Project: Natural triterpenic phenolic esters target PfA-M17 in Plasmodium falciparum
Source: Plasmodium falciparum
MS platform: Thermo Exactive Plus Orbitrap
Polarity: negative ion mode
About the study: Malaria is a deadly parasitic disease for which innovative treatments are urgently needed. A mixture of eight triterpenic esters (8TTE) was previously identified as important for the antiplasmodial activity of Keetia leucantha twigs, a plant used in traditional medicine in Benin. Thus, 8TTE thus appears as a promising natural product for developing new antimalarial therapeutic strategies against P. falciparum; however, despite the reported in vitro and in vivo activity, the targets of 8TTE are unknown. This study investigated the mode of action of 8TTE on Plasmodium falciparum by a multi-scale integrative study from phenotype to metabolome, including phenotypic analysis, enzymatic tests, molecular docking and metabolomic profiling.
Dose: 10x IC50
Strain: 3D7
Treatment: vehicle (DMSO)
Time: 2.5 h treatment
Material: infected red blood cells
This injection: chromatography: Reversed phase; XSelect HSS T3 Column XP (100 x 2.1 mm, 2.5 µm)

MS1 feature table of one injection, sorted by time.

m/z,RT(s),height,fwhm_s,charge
116.928,4,7.7e5,3,-
96.969,4,5.8e5,6,-
116.928,7,8.6e5,4,-
96.969,9,5.4e5,4,-
96.969,12,5.5e5,8,-
96.969,17,5.7e5,6,-
116.928,24,1.0e6,6,-
96.969,32,5.4e5,13,-
299.005,32,4.3e5,14,-
116.928,33,1.0e6,3,-
116.928,44,1.2e6,4,-
96.969,46,5.4e5,14,-
299.004,46,4.1e5,5,-
116.928,49,1.3e6,3,-
202.025,49,5.6e5,4,1
299.004,51,4.3e5,3,-
142.019,52,1.9e6,4,-
283.027,52,1.5e6,5,1
156.990,52,8.0e5,2,-
365.030,52,8.3e5,6,1
447.032,52,8.0e5,5,1
141.013,53,1.4e6,4,-
223.013,53,4.1e5,2,-
169.047,54,8.1e5,8,-
201.024,55,5.6e5,6,-
223.013,58,5.9e5,10,-
169.047,60,8.3e5,4,-
119.034,61,4.0e5,6,-
141.028,62,4.9e5,3,-
387.012,62,4.0e5,17,-
223.023,63,8.9e5,19,1
223.014,63,8.8e5,11,-
305.029,64,7.4e5,15,-
141.029,64,4.3e5,3,-
387.035,64,3.7e5,18,-
143.020,65,2.1e6,7,-
223.013,66,7.9e5,5,-
764.023,68,8.1e5,11,1
223.024,69,8.9e5,15,1
305.030,69,7.2e5,12,-
674.033,69,5.2e5,7,1
387.037,69,4.0e5,13,-
140.778,69,3.9e5,6,-
731.009,69,3.2e6,11,1
756.537,69,3.7e5,11,2
797.037,70,2.5e6,16,1
756.036,70,8.6e5,13,1
664.980,70,7.7e5,10,1
154.061,70,1.2e6,2,-
169.047,70,1.2e6,6,-
173.103,70,1.1e6,3,-
582.977,70,8.8e5,8,1
723.022,70,6.7e5,9,1
336.969,70,5.3e5,9,-
764.524,70,3.8e5,11,2
418.972,71,7.8e5,9,1
500.975,71,7.7e5,9,1
746.983,71,7.2e5,8,-
772.010,71,4.9e5,9,1
102.055,71,6.7e5,2,1
119.034,72,1.3e6,4,1
178.082,72,4.1e5,3,-
143.020,73,1.6e6,2,-
173.103,73,1.4e6,3,1
217.002,73,5.0e5,2,-
154.061,73,2.3e6,4,1
184.058,73,1.3e6,5,-
266.061,73,5.4e5,5,1
348.063,73,4.5e5,5,1
87.045,74,4.2e6,4,-
236.064,74,1.2e6,6,1
255.106,74,7.0e5,5,1
201.024,74,4.4e5,3,1
318.067,74,4.2e5,5,-
263.096,74,3.8e5,8,1
337.109,74,3.7e5,5,-
217.002,74,1.2e6,4,1
143.020,74,9.2e5,4,-
299.005,74,6.1e5,4,1
283.027,74,3.8e5,4,-
381.008,74,3.8e5,3,1
131.045,75,1.8e6,2,-
145.061,75,6.4e5,2,-
104.035,76,1.3e6,2,-
320.032,76,6.0e5,3,1
193.064,76,4.6e5,5,1
156.027,77,3.1e6,4,1
213.048,77,3.1e6,3,1
268.040,77,8.8e5,4,1
295.051,77,8.7e5,4,1
238.030,77,7.9e5,4,1
350.043,77,4.7e5,3,1
377.054,77,4.6e5,3,-
186.037,77,3.6e6,3,1
170.043,77,1.8e6,3,1
88.040,77,1.7e6,3,1
309.066,77,1.1e6,3,1
146.064,77,9.8e5,2,1
258.069,77,6.3e5,3,1
118.050,77,5.0e5,2,-
201.048,77,4.6e5,2,-
175.071,77,4.4e5,5,1
391.069,77,4.3e5,3,-
231.059,77,4.3e5,3,-
228.059,77,4.0e5,2,-
252.045,77,3.8e5,3,-
227.064,78,4.1e6,3,1
104.035,78,3.6e6,3,1
113.035,78,1.3e6,2,1
130.050,78,1.1e6,2,1
272.085,78,9.4e5,2,-
299.096,78,8.4e5,2,1
200.053,78,7.3e5,3,-
242.074,78,6.7e5,3,-
313.111,78,6.4e5,3,-
284.097,78,3.1e6,3,1
155.001,78,3.1e6,5,1
118.050,78,2.7e6,6,1
146.064,78,1.9e6,3,1
127.051,78,1.1e6,3,1
254.087,78,9.1e5,3,1
364.114,78,8.6e5,3,1
391.125,78,7.8e5,3,1
89.024,78,6.6e5,2,-
401.095,78,6.5e5,3,1
321.079,78,5.4e5,11,1
214.048,78,4.9e5,4,-
113.024,78,4.8e5,2,-
128.035,78,4.1e5,5,-
348.119,78,4.0e5,3,-
291.130,78,3.9e5,3,-
334.104,78,3.9e5,3,1
298.113,79,2.4e6,3,1
405.140,79,1.8e6,3,1
268.102,79,1.6e6,3,1
311.108,79,1.5e6,3,1
161.045,79,8.7e5,2,-
378.130,79,4.2e5,3,-
116.928,79,3.9e5,5,-
497.170,80,4.2e6,8,1
130.050,80,2.2e6,6,1
333.078,80,2.2e6,5,1
88.040,80,1.9e6,3,-
369.143,80,1.4e6,4,1
113.035,80,9.2e5,3,1
215.032,80,7.1e5,6,-
101.024,80,5.5e5,3,-
236.990,80,4.5e5,2,1
143.034,80,1.1e6,3,-
237.081,80,7.0e5,6,-
735.267,81,7.6e5,7,1
89.024,81,2.0e6,3,1
161.045,81,1.7e6,5,-
119.034,82,1.8e6,7,1
238.088,82,1.3e6,9,1
101.024,82,8.0e5,6,-
89.024,82,2.1e6,3,-
713.285,82,1.3e6,6,1
180.058,82,1.2e6,5,1
113.024,82,1.2e6,7,1
143.034,82,1.1e6,7,1
131.034,82,4.9e5,8,1
359.118,82,4.8e5,7,1
419.168,83,5.8e5,7,1
477.174,83,3.8e5,6,1
149.045,83,3.7e5,8,-
237.085,84,3.4e6,3,-
114.055,84,4.5e5,2,-
215.032,85,8.1e5,9,1
161.045,85,1.3e6,5,-
89.024,86,1.3e6,3,-
140.011,86,1.2e6,2,-
155.001,86,9.1e5,5,-
237.084,86,1.1e6,5,-
131.045,86,8.2e5,6,-
658.253,88,7.3e5,6,1
155.001,88,6.2e5,4,-
294.118,88,3.7e5,8,1
114.055,88,1.8e6,7,1
422.141,88,7.8e5,8,1
297.120,88,3.8e5,6,1
378.109,89,2.4e6,7,1
320.073,89,1.1e6,7,-
561.174,89,4.8e5,8,-
603.221,89,4.0e5,7,1
425.144,90,1.1e6,11,1
323.076,90,2.2e6,11,-
281.029,90,7.7e5,10,1
400.090,90,3.8e5,11,-
272.089,91,5.1e5,12,1
222.014,96,1.5e6,13,-
324.081,96,1.2e6,14,1
296.133,99,4.1e5,5,1
299.136,99,8.3e5,6,1
198.074,100,2.6e6,7,1
96.969,101,3.7e5,20,-
128.071,102,5.6e5,2,-
174.956,102,4.3e5,18,-
87.045,103,3.9e6,2,-
156.990,103,8.4e5,46,-
116.928,103,7.2e5,7,-
128.071,105,3.8e6,2,1
210.074,105,7.7e5,6,1
211.000,105,4.2e5,8,1
128.071,106,3.8e6,6,1
96.969,107,4.0e5,4,-
223.019,110,1.9e6,58,1
142.020,110,4.2e5,3,-
87.044,111,4.1e6,4,-
415.181,111,9.6e5,11,1
87.044,115,4.1e6,3,-
96.969,115,4.1e5,3,-
116.928,116,1.0e6,3,-
168.066,116,5.3e5,11,1
305.021,117,5.8e5,52,1
96.969,117,4.1e5,3,-
87.044,120,4.2e6,4,-
96.969,121,4.2e5,13,-
148.043,121,3.8e6,3,1
87.044,122,4.1e6,4,-
116.928,122,1.2e6,8,-
230.045,123,1.2e6,7,1
87.044,126,4.1e6,9,-
87.045,129,4.1e6,4,-
155.001,133,8.4e5,80,-
87.045,133,4.0e6,2,-
87.044,136,4.2e6,3,-
156.990,137,5.3e5,11,-
87.045,138,4.1e6,3,-
116.928,138,1.3e6,3,-
96.969,138,4.4e5,19,-
87.044,141,4.1e6,2,-
116.928,141,1.4e6,8,-
299.004,141,4.1e5,64,-
87.045,142,4.0e6,3,-
87.045,147,4.2e6,2,-
130.087,148,5.9e5,3,-
87.045,149,4.1e6,2,-
87.044,151,3.6e6,2,-
283.162,152,7.9e5,2,1
87.044,153,3.8e6,4,-
212.089,153,3.4e6,8,1
253.085,153,2.2e6,5,1
116.928,153,1.4e6,15,-
226.074,153,4.5e5,4,1
131.090,154,2.3e6,5,1
87.044,154,3.7e6,2,-
87.044,157,3.7e6,2,-
387.116,159,1.3e6,30,1
96.969,159,4.4e5,3,-
87.045,159,3.9e6,2,-
116.928,161,1.2e6,2,-
87.044,162,3.9e6,4,-
96.969,162,4.1e5,13,-
131.090,164,1.9e6,2,1
226.074,165,5.2e5,4,1
294.092,165,4.4e5,9,-
131.090,166,2.5e6,7,1
283.162,166,8.5e5,5,1
87.044,168,3.6e6,6,-
237.090,171,3.8e5,8,-
262.068,171,1.2e6,8,1
116.928,172,1.1e6,2,-
174.956,172,4.8e5,4,-
87.045,173,3.6e6,3,-
96.969,173,3.9e5,2,-
87.044,175,4.0e6,2,-
155.001,175,7.6e5,3,-
174.956,175,4.7e5,6,-
130.087,177,3.5e6,5,-
87.044,178,3.9e6,3,1
116.928,179,1.2e6,5,-
217.033,179,7.2e5,8,1
87.044,183,3.8e6,4,-
87.045,183,4.0e6,6,-
87.045,185,3.9e6,2,-
116.928,186,1.3e6,5,-
249.977,186,4.5e5,99,-
174.956,186,3.8e5,40,-
87.045,187,3.9e6,3,-
96.969,187,4.3e5,9,-
87.045,189,4.1e6,7,-
116.928,190,1.3e6,6,-
217.002,191,2.3e6,117,-
96.969,191,4.4e5,6,-
87.045,192,4.0e6,3,-
201.024,192,6.2e5,118,-
116.928,195,1.2e6,6,-
87.045,195,4.1e6,8,-
155.001,197,8.3e5,32,-
96.969,197,4.5e5,4,-
189.051,200,1.3e6,10,1
232.974,201,4.1e5,116,-
87.045,202,3.9e6,3,-
87.045,204,4.0e6,4,-
87.044,204,3.9e6,4,-
96.969,204,4.3e5,10,-
87.044,206,3.8e6,4,-
253.085,206,1.9e6,9,1
116.928,208,1.1e6,6,-
87.045,210,3.9e6,2,-
96.969,211,4.2e5,4,-
155.001,211,8.1e5,9,-
87.044,213,3.9e6,8,-
146.045,213,2.2e6,3,-
96.969,213,4.2e5,6,-
87.044,216,3.9e6,12,-
116.928,216,1.0e6,5,-
250.030,216,4.6e5,5,1
102.056,217,4.2e5,5,-
228.048,218,2.1e6,27,1
168.027,218,9.3e5,4,-
160.934,218,5.0e5,15,-
244.013,218,3.9e5,27,-
128.035,219,4.0e6,5,-
146.042,219,1.4e6,5,-
116.928,220,1.3e6,5,-
146.042,220,9.7e5,5,-
337.061,220,5.4e5,21,1
244.021,222,5.3e5,6,-
174.956,223,3.9e5,8,-
293.098,223,3.2e6,10,1
102.056,225,1.2e6,6,1
245.970,225,5.7e5,10,1
244.021,226,5.1e5,9,1
331.044,226,3.7e5,18,-
146.048,227,1.4e6,6,-
116.928,227,1.1e6,3,-
102.056,227,8.8e5,3,-
145.997,227,4.1e5,6,-
147.043,227,3.7e5,2,-
87.044,229,3.1e6,5,-
141.016,229,2.1e6,5,-
116.928,230,1.1e6,13,-
87.045,230,3.0e6,5,-
160.935,232,3.7e5,4,-
168.027,233,9.0e5,20,1
128.035,233,3.4e6,7,-
155.001,233,5.4e5,6,-
141.016,236,3.5e6,7,-
250.029,238,4.1e5,13,1
132.029,240,4.3e5,2,-
141.016,241,4.0e6,6,-
155.001,241,7.6e5,9,-
87.045,242,3.4e6,2,-
201.024,242,5.3e5,18,-
137.040,242,4.0e5,2,-
223.019,243,5.1e5,13,1
87.044,244,3.5e6,7,-
137.040,244,1.5e6,2,-
141.016,245,4.1e6,4,-
88.040,245,4.5e5,3,-
141.016,246,3.3e6,3,-
116.928,246,7.9e5,2,-
115.003,246,4.3e5,3,-
219.042,247,3.8e5,4,-
230.085,247,5.5e5,12,1
132.026,248,3.8e5,2,-
87.045,249,3.5e6,4,-
219.042,249,4.5e5,5,-
119.016,250,4.5e5,4,-
114.019,250,3.7e5,5,-
292.059,251,1.1e6,11,-
88.040,252,1.5e6,2,1
115.003,253,1.1e6,12,-
87.044,253,3.3e6,6,-
287.048,253,1.9e6,11,1
88.040,253,1.6e6,7,1
119.016,253,4.9e5,7,-
214.032,254,1.5e6,20,1
243.097,254,6.2e5,13,1
141.016,255,2.5e6,4,-
382.171,256,8.0e5,8,1
88.040,256,1.3e6,6,-
146.045,256,1.0e6,2,-
87.044,257,3.3e6,4,-
116.928,257,7.8e5,11,-
171.040,261,1.2e6,11,1
189.051,261,8.8e5,11,1
87.045,262,3.5e6,7,-
116.928,262,6.6e5,2,-
141.016,264,3.9e6,4,-
87.045,268,3.4e6,4,-
246.072,269,6.9e5,13,-
96.969,269,3.8e5,7,-
116.928,271,7.2e5,4,-
87.045,271,3.5e6,4,-
87.045,273,3.5e6,3,-
96.969,273,4.1e5,4,-
116.928,276,7.0e5,6,-
87.045,278,3.6e6,4,-
96.969,278,4.8e5,5,-
87.045,280,3.7e6,3,-
155.001,281,8.5e5,4,-
132.030,281,8.1e5,4,-
87.045,283,3.6e6,2,-
116.928,284,6.9e5,8,-
87.045,285,3.8e6,6,-
96.969,285,5.1e5,6,-
155.001,289,8.6e5,3,-
